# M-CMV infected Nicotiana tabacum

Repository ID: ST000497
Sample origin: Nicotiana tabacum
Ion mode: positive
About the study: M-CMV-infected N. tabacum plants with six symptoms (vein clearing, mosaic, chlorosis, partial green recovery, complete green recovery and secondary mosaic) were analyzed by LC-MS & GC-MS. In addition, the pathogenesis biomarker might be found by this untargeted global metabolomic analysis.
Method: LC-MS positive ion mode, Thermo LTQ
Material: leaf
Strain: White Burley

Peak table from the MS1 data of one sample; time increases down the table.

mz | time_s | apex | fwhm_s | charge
483.3 | 266 | 1.2e4 | 4 | -
447.9 | 266 | 1.1e4 | 3 | -
851.1 | 266 | 1.7e4 | 3 | -
502.4 | 266 | 1.1e4 | 7 | -
567.4 | 267 | 1.4e4 | 1 | -
587.7 | 267 | 1.4e4 | 3 | -
581.6 | 267 | 1.1e4 | 6 | -
967.3 | 267 | 1.1e4 | 2 | -
351.4 | 267 | 1.2e4 | 10 | -
863.4 | 267 | 1.1e4 | 2 | 1
860.4 | 267 | 1.1e4 | 4 | -
303.5 | 268 | 3.6e4 | 3 | -
374.2 | 268 | 3.4e4 | 2 | -
448.4 | 268 | 1.6e4 | 5 | -
329.4 | 268 | 1.1e4 | 9 | -
177.1 | 268 | 1.1e4 | 10 | -
541.5 | 268 | 1.1e4 | 4 | -
579.4 | 268 | 1.1e4 | 2 | -
955.5 | 269 | 3.7e4 | 3 | 1
433.3 | 269 | 3.3e4 | 2 | 1
346.1 | 269 | 2.1e4 | 2 | -
407.5 | 269 | 2.0e4 | 4 | -
446.4 | 269 | 1.1e4 | 3 | -
453.5 | 269 | 2.0e4 | 3 | -
160.2 | 269 | 1.9e4 | 24 | -
427.4 | 269 | 1.5e4 | 4 | -
447.5 | 269 | 1.2e4 | 5 | -
598.4 | 269 | 4.6e4 | 3 | 1
637.5 | 269 | 1.6e4 | 2 | -
328.3 | 269 | 1.5e4 | 2 | -
465.5 | 269 | 1.1e4 | 5 | -
603.6 | 270 | 3.1e4 | 2 | 1
310.3 | 270 | 2.5e4 | 3 | -
465.2 | 270 | 1.4e4 | 6 | -
307.3 | 270 | 1.4e4 | 3 | -
361.4 | 270 | 1.3e4 | 4 | -
452.4 | 270 | 1.3e4 | 5 | -
291.1 | 270 | 4.5e4 | 2 | 1
879.7 | 270 | 1.4e4 | 4 | -
363.4 | 271 | 4.9e4 | 2 | 1
305.2 | 271 | 4.2e4 | 3 | -
422.3 | 271 | 1.9e4 | 5 | -
273.3 | 271 | 1.7e4 | 2 | -
546.5 | 271 | 1.4e4 | 3 | -
314.2 | 271 | 1.4e4 | 5 | -
290.5 | 271 | 1.3e4 | 4 | -
325.4 | 271 | 5.2e4 | 2 | 1
308.4 | 271 | 1.4e4 | 4 | -
394.4 | 272 | 2.5e4 | 2 | -
523.4 | 272 | 3.6e4 | 2 | -
524.4 | 272 | 2.6e4 | 2 | -
522.4 | 272 | 2.1e4 | 3 | -
220.1 | 272 | 1.8e4 | 3 | -
525.4 | 272 | 1.6e4 | 3 | 1
398.4 | 272 | 1.4e4 | 2 | -
545.5 | 272 | 1.2e4 | 3 | -
293.3 | 273 | 5.7e4 | 2 | 1
425.4 | 273 | 5.4e4 | 3 | 1
402.4 | 273 | 2.4e4 | 3 | -
252.3 | 273 | 2.2e4 | 2 | -
393.4 | 273 | 1.6e4 | 3 | -
419.4 | 273 | 1.4e4 | 3 | -
315.2 | 273 | 1.2e4 | 5 | -
424.5 | 273 | 1.1e4 | 3 | -
728.4 | 273 | 1.1e4 | 3 | 1
539.4 | 273 | 1.1e4 | 14 | -
230.2 | 273 | 4.5e4 | 2 | -
574.2 | 273 | 2.3e4 | 2 | 1
213.1 | 273 | 2.0e4 | 3 | -
349.3 | 273 | 1.4e4 | 4 | -
333.4 | 273 | 1.1e4 | 3 | -
420.3 | 273 | 5.2e4 | 2 | 1
579.5 | 273 | 1.9e4 | 2 | -
332.3 | 273 | 1.3e4 | 4 | -
379.4 | 274 | 2.4e4 | 2 | -
370.5 | 274 | 1.6e4 | 5 | -
535.7 | 274 | 1.1e4 | 5 | -
105.2 | 275 | 2.9e4 | 23 | -
507.5 | 275 | 1.3e4 | 3 | -
538.3 | 275 | 1.3e4 | 2 | 1
443.5 | 275 | 1.2e4 | 2 | -
479.5 | 275 | 1.2e4 | 6 | -
491.4 | 275 | 1.2e4 | 2 | -
484.3 | 275 | 1.1e4 | 5 | -
461.4 | 275 | 1.1e4 | 3 | -
214.2 | 275 | 2.6e4 | 2 | -
377.3 | 275 | 2.0e4 | 3 | -
312.4 | 275 | 1.7e4 | 3 | -
194.2 | 275 | 1.7e4 | 7 | -
290.2 | 275 | 1.7e4 | 2 | -
236.2 | 275 | 1.7e4 | 5 | -
289.2 | 275 | 1.4e4 | 3 | -
249.2 | 275 | 1.1e4 | 6 | -
293.3 | 276 | 2.6e4 | 2 | -
272.2 | 276 | 1.7e4 | 2 | -
92.4 | 276 | 1.4e4 | 3 | -
241.2 | 276 | 1.3e4 | 4 | -
827.6 | 276 | 3.3e4 | 2 | 1
288.1 | 276 | 2.5e4 | 2 | -
804.6 | 276 | 1.5e4 | 2 | -
591.5 | 276 | 1.4e4 | 2 | -
520.5 | 276 | 1.1e4 | 10 | -
435.3 | 277 | 2.1e4 | 3 | -
450.2 | 277 | 1.7e4 | 2 | -
254.2 | 277 | 1.6e4 | 4 | -
462.5 | 277 | 1.4e4 | 2 | -
803.4 | 277 | 1.4e4 | 2 | -
253.3 | 277 | 1.3e4 | 2 | -
440.1 | 277 | 3.2e4 | 2 | -
134.1 | 277 | 2.1e4 | 3 | -
509.0 | 277 | 1.6e4 | 2 | -
255.3 | 277 | 1.6e4 | 7 | -
342.4 | 277 | 1.3e4 | 5 | -
282.2 | 277 | 1.1e4 | 6 | -
439.1 | 277 | 5.1e4 | 2 | -
432.5 | 277 | 3.4e4 | 2 | -
230.1 | 277 | 2.7e4 | 3 | -
216.3 | 278 | 3.1e4 | 3 | -
967.1 | 278 | 2.9e4 | 2 | -
386.2 | 278 | 2.9e4 | 2 | -
702.6 | 278 | 1.1e4 | 4 | -
388.2 | 279 | 5.9e4 | 2 | -
395.4 | 279 | 4.7e4 | 2 | -
473.4 | 279 | 4.1e4 | 3 | 1
394.4 | 279 | 2.8e4 | 3 | -
291.3 | 279 | 2.7e4 | 2 | -
373.3 | 279 | 2.7e4 | 3 | -
308.2 | 279 | 2.6e4 | 2 | -
327.3 | 279 | 2.5e4 | 2 | -
372.2 | 279 | 2.5e4 | 4 | -
371.2 | 279 | 2.5e4 | 4 | -
387.3 | 279 | 2.2e4 | 3 | -
393.3 | 279 | 2.1e4 | 2 | -
220.1 | 279 | 1.9e4 | 3 | -
218.1 | 279 | 1.5e4 | 14 | -
886.8 | 279 | 1.2e4 | 5 | -
518.3 | 279 | 1.2e4 | 6 | -
563.3 | 279 | 1.2e4 | 2 | -
773.0 | 279 | 1.1e4 | 3 | -
777.1 | 279 | 1.1e4 | 2 | -
326.3 | 279 | 2.2e4 | 2 | -
325.3 | 279 | 1.6e4 | 3 | -
320.3 | 279 | 1.4e4 | 2 | -
194.1 | 279 | 1.3e4 | 11 | -
381.4 | 279 | 1.2e4 | 4 | -
580.3 | 279 | 1.1e4 | 7 | -
256.1 | 280 | 2.8e4 | 3 | -
794.3 | 280 | 1.7e4 | 4 | -
261.2 | 280 | 1.6e4 | 3 | -
257.4 | 280 | 1.2e4 | 4 | -
316.2 | 280 | 5.2e4 | 2 | 1
270.3 | 280 | 2.3e4 | 3 | -
358.3 | 280 | 1.4e4 | 4 | -
649.6 | 280 | 1.1e4 | 4 | -
416.3 | 280 | 1.1e4 | 7 | -
440.4 | 280 | 1.1e4 | 8 | -
979.3 | 280 | 1.1e4 | 3 | -
269.2 | 281 | 4.5e4 | 3 | -
426.4 | 281 | 4.5e4 | 3 | -
267.4 | 281 | 2.2e4 | 3 | -
335.3 | 281 | 2.1e4 | 3 | -
431.4 | 281 | 2.0e4 | 3 | -
329.4 | 281 | 1.4e4 | 3 | -
313.3 | 281 | 2.2e4 | 4 | -
466.2 | 282 | 5.6e4 | 2 | 1
436.3 | 282 | 5.5e4 | 4 | -
471.4 | 282 | 3.2e4 | 2 | -
363.4 | 282 | 1.6e4 | 3 | 1
412.4 | 282 | 1.3e4 | 4 | -
404.3 | 282 | 1.1e4 | 5 | -
389.4 | 282 | 3.5e4 | 2 | -
390.4 | 282 | 2.9e4 | 2 | -
236.1 | 282 | 1.8e4 | 4 | -
734.3 | 282 | 1.6e4 | 5 | -
174.1 | 282 | 1.4e4 | 6 | -
191.2 | 282 | 1.3e4 | 9 | -
880.1 | 282 | 1.1e4 | 2 | -
235.2 | 283 | 3.7e4 | 2 | -
479.5 | 283 | 2.3e4 | 2 | -
92.4 | 283 | 2.2e4 | 2 | -
411.4 | 283 | 1.3e4 | 2 | -
524.4 | 283 | 1.2e4 | 4 | -
190.2 | 283 | 1.1e4 | 36 | -
523.5 | 283 | 1.6e4 | 5 | -
223.2 | 284 | 3.9e4 | 3 | -
727.6 | 284 | 1.3e4 | 3 | -
339.4 | 284 | 3.9e4 | 2 | -
441.4 | 284 | 2.6e4 | 4 | -
338.3 | 284 | 1.9e4 | 3 | -
373.3 | 284 | 1.9e4 | 2 | -
435.6 | 284 | 1.5e4 | 5 | -
222.3 | 284 | 1.4e4 | 5 | -
258.2 | 284 | 1.1e4 | 5 | -
835.4 | 284 | 1.1e4 | 4 | -
437.4 | 285 | 3.1e4 | 2 | 1
368.2 | 285 | 3.0e4 | 2 | -
239.2 | 285 | 2.2e4 | 5 | -
545.5 | 285 | 2.0e4 | 2 | 1
344.3 | 285 | 1.6e4 | 7 | -
688.4 | 285 | 1.6e4 | 1 | -
